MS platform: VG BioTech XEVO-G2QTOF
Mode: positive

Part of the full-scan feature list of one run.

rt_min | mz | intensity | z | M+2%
9.41 | 140.995 | 4.6e2 | - | -
9.41 | 156.989 | 4.0e2 | - | -
9.42 | 479.295 | 5.3e2 | - | -
9.42 | 158.962 | 4.3e2 | - | -
9.43 | 139.988 | 9.9e2 | - | -
9.43 | 520.345 | 3.8e2 | - | -
9.44 | 186.956 | 4.0e2 | - | -
9.44 | 130.051 | 3.6e2 | - | -
9.44 | 141.984 | 4.2e2 | - | -
9.45 | 460.282 | 4.1e2 | - | -
9.47 | 158.963 | 3.4e2 | - | -
9.47 | 522.349 | 3.4e2 | - | -
9.47 | 141.986 | 4.8e2 | - | -
9.48 | 479.297 | 9.6e2 | - | -
9.48 | 522.334 | 3.4e2 | - | -
9.49 | 522.341 | 4.6e2 | - | -
9.49 | 110.020 | 3.7e2 | - | -
9.50 | 141.982 | 4.0e2 | - | -
9.51 | 326.378 | 7.4e2 | - | -
9.52 | 90.508 | 4.2e2 | - | -
9.52 | 186.981 | 3.5e2 | - | -
9.53 | 110.020 | 4.8e2 | - | -
9.54 | 522.343 | 3.7e2 | - | -
9.54 | 111.521 | 4.2e2 | - | -
9.55 | 141.984 | 5.5e2 | - | -
9.59 | 211.111 | 3.5e2 | - | -
9.59 | 158.962 | 3.6e2 | - | -
9.59 | 90.508 | 4.8e2 | - | -
9.59 | 184.985 | 7.6e2 | - | -
9.60 | 110.019 | 4.9e2 | - | -
9.61 | 204.141 | 4.0e2 | - | -
9.63 | 110.019 | 4.4e2 | - | -
9.63 | 331.283 | 3.5e2 | - | -
9.65 | 90.510 | 3.3e2 | - | -
9.65 | 184.986 | 8.6e2 | - | -
9.66 | 90.508 | 4.1e2 | - | -
9.68 | 184.990 | 4.4e2 | - | -
9.68 | 110.021 | 4.4e2 | - | -
9.68 | 186.982 | 3.8e2 | - | -
9.69 | 182.986 | 3.5e2 | - | -
9.69 | 141.982 | 3.7e2 | - | -
9.70 | 140.995 | 3.7e2 | - | -
9.70 | 111.522 | 4.4e2 | - | -
9.70 | 130.050 | 3.9e2 | - | -
9.72 | 111.523 | 3.4e2 | - | -
9.72 | 233.191 | 3.6e2 | - | -
9.72 | 110.020 | 4.3e2 | - | -
9.73 | 90.509 | 6.9e2 | - | -
9.73 | 113.018 | 3.7e2 | - | -
9.74 | 223.988 | 3.5e2 | - | -
9.74 | 156.992 | 3.4e2 | - | -
9.75 | 130.049 | 3.4e2 | - | -
9.75 | 223.987 | 4.1e2 | - | -
9.76 | 90.510 | 4.3e2 | - | -
9.76 | 642.437 | 3.7e2 | - | -
9.78 | 223.990 | 3.4e2 | - | -
9.79 | 642.446 | 7.7e2 | - | -
9.79 | 511.240 | 5.3e2 | 2 | -
9.79 | 90.507 | 5.7e2 | - | -
9.79 | 141.982 | 3.7e2 | - | -
9.79 | 111.525 | 3.4e2 | - | -
9.80 | 186.982 | 4.3e2 | - | -
9.80 | 156.992 | 3.3e2 | - | -
9.81 | 223.986 | 3.5e2 | - | -
9.81 | 803.485 | 3.8e2 | 1 | -
9.82 | 112.521 | 5.0e2 | - | -
9.82 | 803.509 | 3.5e2 | - | -
9.82 | 184.986 | 7.7e2 | - | -
9.83 | 141.985 | 5.4e2 | - | -
9.83 | 110.021 | 3.7e2 | - | -
9.84 | 641.455 | 6.4e2 | - | -
9.86 | 233.191 | 6.9e2 | - | -
9.86 | 233.187 | 6.2e2 | - | -
9.90 | 90.508 | 3.4e2 | - | -
9.91 | 223.993 | 3.8e2 | - | -
9.91 | 130.050 | 4.0e2 | - | -
9.91 | 111.521 | 4.1e2 | - | -
9.92 | 112.519 | 3.5e2 | - | -
9.93 | 130.050 | 5.6e2 | - | -
9.93 | 436.291 | 3.4e2 | - | -
9.95 | 90.508 | 3.4e2 | - | -
9.96 | 314.276 | 3.4e2 | - | -
9.97 | 184.986 | 8.8e2 | - | -
9.97 | 141.987 | 3.7e2 | - | -
9.98 | 416.201 | 3.4e2 | - | -
9.98 | 195.994 | 3.6e2 | - | -
9.98 | 156.990 | 3.4e2 | - | -
9.99 | 111.521 | 4.5e2 | - | -
10.00 | 223.992 | 5.3e2 | - | -
10.00 | 223.989 | 4.9e2 | - | -
10.00 | 313.278 | 8.4e2 | - | -
10.00 | 615.414 | 5.6e2 | - | -
10.00 | 141.982 | 4.8e2 | - | -
10.01 | 498.349 | 8.6e2 | - | -
10.01 | 282.280 | 4.1e2 | - | -
10.01 | 483.258 | 4.4e2 | - | -
10.01 | 141.985 | 3.7e2 | - | -
10.01 | 313.266 | 3.9e2 | - | -
10.01 | 278.190 | 3.6e2 | - | -
10.02 | 110.022 | 3.4e2 | - | -
